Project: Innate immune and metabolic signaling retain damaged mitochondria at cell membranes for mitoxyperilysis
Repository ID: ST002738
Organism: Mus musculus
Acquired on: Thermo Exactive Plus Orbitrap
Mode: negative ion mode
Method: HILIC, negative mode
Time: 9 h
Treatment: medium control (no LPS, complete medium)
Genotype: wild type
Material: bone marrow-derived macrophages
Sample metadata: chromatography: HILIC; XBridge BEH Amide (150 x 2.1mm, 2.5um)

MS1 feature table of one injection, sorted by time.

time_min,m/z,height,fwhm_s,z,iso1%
15.21,670.634,4.6e5,7,-,-
15.21,728.593,4.4e5,9,-,-
15.21,136.863,4.4e5,11,-,-
15.21,594.664,4.0e5,9,-,-
15.21,207.934,3.5e5,11,-,-
15.21,476.750,2.1e5,9,-,-
15.25,324.921,1.2e6,7,-,-
15.25,206.002,9.6e5,11,-,-
15.25,320.884,9.0e5,7,-,-
15.25,242.918,8.2e5,9,-,-
15.25,104.954,7.0e5,11,-,-
15.25,184.960,4.4e5,7,-,-
15.25,207.999,2.9e5,11,-,-
15.29,266.963,1.1e6,11,-,-
15.29,512.972,9.8e5,11,-,-
15.29,372.937,9.7e5,16,-,-
15.29,506.937,5.6e5,7,-,-
15.29,290.934,5.5e5,13,-,-
15.29,456.937,5.4e5,14,-,-
15.29,350.963,4.5e5,7,-,-
15.29,312.050,3.4e5,14,-,-
15.29,374.934,3.3e5,9,-,-
15.29,417.036,3.1e5,20,-,-
15.29,570.015,3.0e5,11,-,-
15.32,148.044,1.1e6,16,-,-
15.32,125.899,9.8e5,16,-,-
15.32,234.976,7.6e5,16,-,-
15.32,134.866,6.8e5,18,-,-
15.32,394.053,6.3e5,14,-,-
15.32,802.978,4.6e5,7,-,-
15.32,814.001,4.5e5,14,2,86
15.32,558.060,4.2e5,11,-,-
15.32,476.056,4.1e5,18,-,-
15.32,101.024,3.9e5,11,-,-
15.32,231.978,3.5e5,20,-,-
15.32,883.984,3.5e5,18,-,-
15.32,884.982,3.4e5,11,-,-
15.32,236.971,2.9e5,16,-,-
15.32,87.009,2.7e5,25,-,-
15.32,161.046,2.0e5,9,-,-
15.32,324.006,2.0e5,9,-,-
15.32,612.995,2.0e5,16,-,-
15.36,179.056,9.3e5,18,-,-
15.36,71.013,5.7e5,16,-,-
15.36,127.897,4.8e5,16,-,-
15.36,390.034,4.5e5,20,-,-
15.36,642.992,4.3e5,22,-,-
15.36,896.005,3.9e5,16,2,66
15.36,476.989,3.8e5,22,-,-
15.36,640.064,3.3e5,11,-,-
15.36,113.024,3.2e5,18,-,-
15.36,398.982,2.8e5,9,-,-
15.36,130.087,2.7e5,16,-,-
15.36,499.040,2.3e5,20,-,-
15.36,784.032,1.7e5,7,-,-
15.36,65.083,9.1e4,14,-,-
15.36,63.169,5.3e4,11,-,-
15.40,143.991,4.3e5,18,-,-
15.40,82.003,3.8e5,14,-,-
15.40,838.550,3.7e5,11,-,-
15.40,724.996,3.5e5,18,-,-
15.40,482.980,3.1e5,11,-,-
15.40,249.978,2.8e5,11,-,-
15.40,140.973,2.3e5,11,-,-
15.40,581.043,2.2e5,18,-,-
15.40,117.019,8.3e4,18,-,-
15.44,826.023,7.6e5,14,2,54
15.44,477.987,3.8e5,16,-,-
15.44,141.035,3.5e5,14,-,-
15.44,335.034,3.2e5,18,-,-
15.44,364.986,2.7e5,11,-,-
15.44,840.989,1.9e5,11,-,-
15.44,663.047,1.8e5,14,-,-
15.44,283.264,1.6e5,11,-,-
15.44,744.019,9.7e4,16,-,-
15.44,345.016,7.7e4,11,-,-
15.47,867.026,8.7e5,14,1,41
15.47,783.029,6.6e5,20,-,-
15.47,214.016,5.7e5,23,-,-
15.47,187.109,5.2e5,16,-,-
15.47,785.022,4.6e5,14,1,45
15.47,141.035,4.4e5,11,-,-
15.47,140.998,3.0e5,20,-,-
15.47,800.052,3.0e5,11,-,-
15.47,865.033,3.0e5,11,-,-
15.47,858.006,2.7e5,16,-,-
15.47,62.186,2.4e5,20,-,-
15.47,785.524,2.1e5,11,2,97
15.47,212.090,2.0e5,16,-,-
15.47,147.946,1.7e5,52,-,-
15.47,691.190,1.6e5,11,-,-
15.47,85.595,7.4e4,14,-,-
15.47,67.622,6.8e4,14,-,-
15.47,98.025,6.6e4,23,-,-
15.51,217.119,6.1e5,13,-,-
15.51,292.033,4.6e5,13,-,-
15.51,538.042,4.0e5,13,-,-
15.51,290.033,3.5e5,13,-,-
15.51,867.528,3.4e5,14,2,104
15.51,299.122,3.3e5,7,-,-
15.51,135.030,2.9e5,25,-,-
15.51,127.997,2.7e5,18,-,-
15.51,121.030,2.3e5,25,-,-
15.51,472.003,2.0e5,14,-,-
15.51,141.041,1.7e5,18,-,-
15.51,140.997,1.0e5,14,-,-
15.51,387.108,9.0e4,11,-,-
15.51,232.012,8.9e4,9,-,-
15.51,620.047,8.6e4,9,-,-
15.55,776.073,1.1e6,16,1,26
15.55,502.042,9.2e5,11,-,-
15.55,666.050,8.3e5,9,1,19
15.55,176.027,8.2e5,11,-,-
15.55,91.633,7.9e5,16,-,-
15.55,420.039,7.5e5,13,-,-
15.55,838.048,7.2e5,16,-,-
15.55,584.046,6.4e5,11,-,-
15.55,748.054,5.5e5,11,-,-
15.55,836.096,4.1e5,11,-,-
15.55,422.036,4.0e5,9,-,-
15.55,303.096,3.7e5,11,-,-
15.55,504.040,3.4e5,9,-,-
15.55,456.040,3.2e5,11,-,-
15.55,184.059,3.0e5,11,-,-
15.55,540.037,3.0e5,13,-,-
15.55,132.012,2.8e5,27,-,-
15.55,586.043,2.3e5,11,-,-
15.55,670.023,2.2e5,7,-,-
15.55,830.058,2.1e5,9,-,-
15.55,233.155,1.9e5,20,-,-
15.55,65.084,1.4e5,16,-,-
15.55,157.012,1.0e5,27,-,-
15.55,225.994,8.1e4,16,-,-
15.59,167.021,1.2e6,11,-,-
15.59,508.078,6.4e5,18,-,-
15.59,419.139,5.6e5,9,-,-
15.59,590.082,5.1e5,16,-,-
15.59,338.036,5.1e5,11,-,-
15.59,92.928,5.0e5,9,-,-
15.59,501.141,5.0e5,9,-,-
15.59,238.025,5.0e5,16,-,-
15.59,349.091,3.3e5,9,-,-
15.59,754.092,3.2e5,13,-,-
15.59,665.149,3.0e5,9,-,-
15.59,337.136,2.7e5,9,-,-
15.59,140.973,2.6e5,13,-,-
15.59,163.040,2.5e5,11,-,-
15.59,340.034,2.5e5,13,-,-
15.59,228.085,2.4e5,7,-,-
15.59,119.017,2.4e5,29,-,-
15.59,256.033,2.2e5,11,-,-
15.59,356.028,2.1e5,13,-,-
15.59,129.056,1.9e5,16,-,-
15.59,506.016,1.9e5,16,-,-
15.59,676.080,1.9e5,11,-,-
15.59,588.020,1.6e5,13,-,-
15.62,673.085,1.2e6,9,-,-
15.62,755.090,1.1e6,9,-,-
15.62,125.004,1.0e6,9,-,-
15.62,837.095,8.0e5,9,-,-
15.62,593.978,6.4e5,9,-,-
15.62,347.969,5.9e5,7,-,-
15.62,837.995,5.6e5,9,-,-
15.62,672.086,4.6e5,20,-,-
15.62,766.020,4.0e5,9,-,-
15.62,413.087,3.4e5,13,-,-
15.62,348.065,2.6e5,16,-,-
15.62,119.050,6.6e4,20,-,-
15.66,755.991,1.1e6,11,-,-
15.66,191.995,5.7e5,9,-,-
15.66,511.974,5.6e5,11,-,-
15.66,675.984,5.1e5,9,-,-
15.66,438.004,4.0e5,9,-,-
15.66,263.969,3.5e5,9,-,-
15.66,249.023,2.0e5,18,-,-
15.66,103.957,6.4e4,32,-,-
15.70,163.061,8.4e5,9,-,-
15.70,219.045,5.7e5,9,-,-
15.70,899.524,2.0e5,9,-,-
15.70,144.025,2.0e5,36,-,-
15.70,157.087,6.7e4,11,-,-
15.74,827.023,2.2e5,20,-,-
15.74,756.043,2.2e5,25,-,-
15.74,785.523,2.0e5,9,-,-
15.74,446.990,1.4e5,13,-,-
15.74,171.103,9.3e4,18,-,-
15.74,140.982,8.6e4,22,-,-
15.77,770.084,1.2e6,11,1,24
15.77,278.062,9.7e5,11,-,-
15.77,296.135,6.4e5,13,-,-
15.77,852.088,5.6e5,9,-,-
15.77,141.034,4.7e5,9,-,-
15.77,140.999,3.8e5,38,-,-
15.77,82.003,3.7e5,20,-,-
15.77,867.528,2.9e5,16,-,-
15.77,141.062,2.2e5,16,-,-
15.77,364.986,1.4e5,20,-,-
15.77,342.200,8.7e4,36,-,-
15.81,359.119,8.4e5,23,-,-
15.81,90.028,6.4e5,23,-,-
